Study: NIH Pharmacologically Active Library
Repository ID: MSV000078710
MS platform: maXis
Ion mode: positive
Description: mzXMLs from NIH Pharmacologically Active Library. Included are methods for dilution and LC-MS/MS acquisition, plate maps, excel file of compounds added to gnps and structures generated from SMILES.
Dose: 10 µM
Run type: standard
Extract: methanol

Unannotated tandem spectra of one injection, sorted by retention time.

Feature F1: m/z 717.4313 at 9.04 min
79.9493 11
109.1004 11
119.0922 13
132.9921 11
137.0988 12
158.9663 11
175.9519 11
226.9483 15
362.9257 13
385.1628 14
405.0386 11
418.4098 11
441.2127 25
447.2502 11
487.3177 12
497.2750 100
498.2772 35
499.2811 13
656.9050 13
658.5077 11
714.2153 12
715.5319 24

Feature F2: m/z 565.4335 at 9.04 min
132.0848 11
136.8412 14
158.9614 34
186.1625 10
194.9344 10
226.9519 19
227.9604 12
236.1461 13
290.2056 12
391.0931 10
401.4376 16
467.3380 14
494.2623 12
500.1916 13
511.3053 13
513.4633 12
521.1634 11
526.4702 11
549.4069 11
552.3499 12
562.3312 15
563.3782 100

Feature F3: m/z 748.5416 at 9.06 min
102.0925 18
175.1399 19
182.0807 26
200.0856 26
226.9535 34
312.2164 19
380.2435 22
437.2724 18
474.3132 20
541.3711 18
631.4174 25
632.4531 23
653.3423 19
653.5179 18
678.6299 21
688.5171 36
694.3813 20
695.3513 29
709.3808 100
710.3839 51
711.3778 41
748.5378 61

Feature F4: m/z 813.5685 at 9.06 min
115.0717 25
150.1316 24
158.9589 23
193.0551 25
200.9634 30
205.0526 29
210.0907 26
226.9523 58
305.1007 26
320.1519 35
342.2059 28
429.8295 25
431.2859 23
436.2201 24
516.3363 23
519.3845 26
548.3911 25
557.3764 36
704.4236 25
780.5281 29
810.9456 24
813.5604 100

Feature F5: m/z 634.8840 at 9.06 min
87.9603 25
90.9760 26
121.0661 34
131.0895 35
147.0842 31
158.9659 82
184.8886 26
200.9267 26
218.8550 25
226.9504 100
289.1762 24
297.1228 30
343.2118 27
344.2007 24
521.2990 61
522.3033 54
523.3347 32
524.2994 46
524.3458 26
631.4374 27
633.2715 27
633.3451 33

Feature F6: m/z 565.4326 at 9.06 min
125.0624 11
145.9664 12
146.9636 10
158.9617 70
192.8754 12
224.9386 12
226.9479 59
246.1507 12
277.7301 12
283.2634 12
312.3289 10
397.2381 11
431.3246 11
444.3260 10
497.2782 12
498.2934 11
522.4019 12
523.3934 18
562.3866 16
563.3757 76
563.8655 11
565.4255 100

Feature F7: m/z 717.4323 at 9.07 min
106.9472 12
129.9889 12
137.0999 15
158.9690 17
226.9548 20
262.9175 13
266.9344 14
313.1792 13
340.9258 13
384.7237 14
436.2617 15
441.2108 20
442.2337 21
468.8329 14
497.2730 100
498.2777 42
552.3506 15
567.4347 14
676.5524 13
684.4442 14
715.5030 16
717.4248 18

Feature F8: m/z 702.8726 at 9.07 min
158.9626 21
164.9950 19
175.1195 19
194.0769 17
212.2396 17
221.1568 22
225.1029 24
226.9489 100
227.9553 20
298.8682 17
306.1306 19
362.9311 30
375.1994 17
519.3074 19
524.6184 22
534.4654 23
555.3812 21
620.7353 30
635.4197 28
698.9746 34
699.9879 17
700.4519 17

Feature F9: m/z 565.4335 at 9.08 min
97.0955 16
105.0008 21
132.9855 19
158.9678 22
168.9375 17
184.8914 19
189.1619 19
211.1544 16
226.9509 52
240.9666 18
270.2780 18
315.2906 18
375.2419 16
393.3168 16
450.2148 18
489.6764 20
522.2735 25
522.3599 18
525.4098 24
539.3310 17
563.3720 100
563.8704 17

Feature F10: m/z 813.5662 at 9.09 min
129.9907 21
232.1478 19
246.1133 19
265.9605 29
301.2057 19
366.2032 20
366.9222 25
378.1662 20
380.9503 22
393.2379 25
405.8368 23
418.2557 22
435.2480 24
474.7860 21
487.7712 27
702.4948 20
756.5268 22
810.2658 21
811.5432 22
811.8245 22
812.0514 20
813.5709 100

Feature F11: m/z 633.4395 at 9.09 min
46.0260 26
102.1287 29
108.0864 27
122.1012 32
158.9624 62
169.0281 24
173.1124 28
226.9517 85
228.9625 24
282.2060 30
288.2801 28
325.1632 24
409.1848 30
433.8996 26
465.2415 38
521.3143 78
522.3083 25
577.3831 29
590.4444 25
631.4445 39
633.4335 92
633.4426 100

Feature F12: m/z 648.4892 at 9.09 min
118.0867 57
122.1018 58
136.1183 60
149.0606 56
173.0941 57
184.8859 57
190.1215 81
206.8521 69
233.0797 65
286.1496 90
287.1390 90
304.1514 100
322.1671 76
332.2264 59
375.9362 60
388.2218 57
406.2218 81
462.2823 60
469.3546 57
535.3187 69
611.9108 60
646.5116 59
